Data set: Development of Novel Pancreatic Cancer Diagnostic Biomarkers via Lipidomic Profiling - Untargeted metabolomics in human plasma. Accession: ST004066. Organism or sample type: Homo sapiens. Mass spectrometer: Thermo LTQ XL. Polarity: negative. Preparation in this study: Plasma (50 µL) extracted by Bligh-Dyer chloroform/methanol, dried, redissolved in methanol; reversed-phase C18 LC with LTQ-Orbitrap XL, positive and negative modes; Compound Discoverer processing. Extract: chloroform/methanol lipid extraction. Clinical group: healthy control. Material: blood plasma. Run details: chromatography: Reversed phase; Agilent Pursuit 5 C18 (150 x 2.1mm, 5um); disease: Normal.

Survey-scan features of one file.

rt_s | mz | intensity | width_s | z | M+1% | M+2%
308 | 384.933 | 2.9e4 | 9 | - | - | -
309 | 102.957 | 4.5e4 | 14 | - | - | -
310 | 154.974 | 2.5e4 | 10 | - | - | -
311 | 157.011 | 4.9e4 | 10 | - | - | -
312 | 430.352 | 3.9e4 | 3 | - | - | -
314 | 491.338 | 8.2e4 | 4 | 1 | 35 | -
316 | 369.299 | 9.0e4 | 6 | - | - | -
317 | 411.382 | 5.9e4 | 3 | - | - | -
317 | 293.174 | 4.8e4 | 6 | - | - | -
318 | 283.263 | 1.3e5 | 3 | - | - | -
318 | 367.239 | 1.0e5 | 5 | - | - | -
318 | 835.529 | 7.6e4 | 9 | 1 | 50 | -
318 | 393.238 | 6.6e4 | 5 | - | - | -
318 | 591.387 | 3.5e4 | 3 | - | - | -
320 | 370.277 | 1.3e5 | 5 | - | - | -
320 | 353.304 | 6.0e4 | 4 | - | - | -
320 | 909.545 | 3.9e4 | 7 | - | - | -
321 | 465.302 | 1.4e5 | 9 | - | - | -
321 | 788.519 | 5.7e4 | 2 | - | - | -
321 | 311.167 | 5.3e4 | 3 | - | - | -
321 | 325.182 | 4.0e4 | 4 | - | - | -
322 | 77.071 | 4.1e4 | 5 | - | - | -
322 | 885.544 | 7.8e5 | 8 | 1 | 55 | 17
323 | 466.305 | 3.8e4 | 5 | - | - | -
323 | 343.993 | 1.7e5 | 25 | - | - | -
323 | 187.006 | 9.8e4 | 16 | - | - | -
323 | 115.146 | 5.1e4 | 3 | - | - | -
323 | 764.519 | 4.8e4 | 4 | - | - | -
325 | 861.545 | 2.2e5 | 9 | 1 | 50 | -
326 | 139.007 | 8.1e4 | 14 | - | - | -
326 | 790.535 | 4.5e4 | 4 | - | - | -
328 | 282.969 | 3.8e4 | 2 | - | - | -
329 | 293.174 | 6.8e4 | 6 | - | - | -
331 | 327.263 | 1.4e5 | 4 | - | - | -
332 | 145.729 | 3.3e4 | 5 | - | - | -
338 | 888.564 | 2.7e4 | 11 | - | - | -
345 | 293.174 | 2.1e4 | 7 | - | - | -
345 | 157.011 | 4.0e4 | 31 | - | - | -
345 | 129.975 | 2.5e4 | 20 | - | - | -
345 | 115.141 | 1.8e4 | 4 | - | - | -
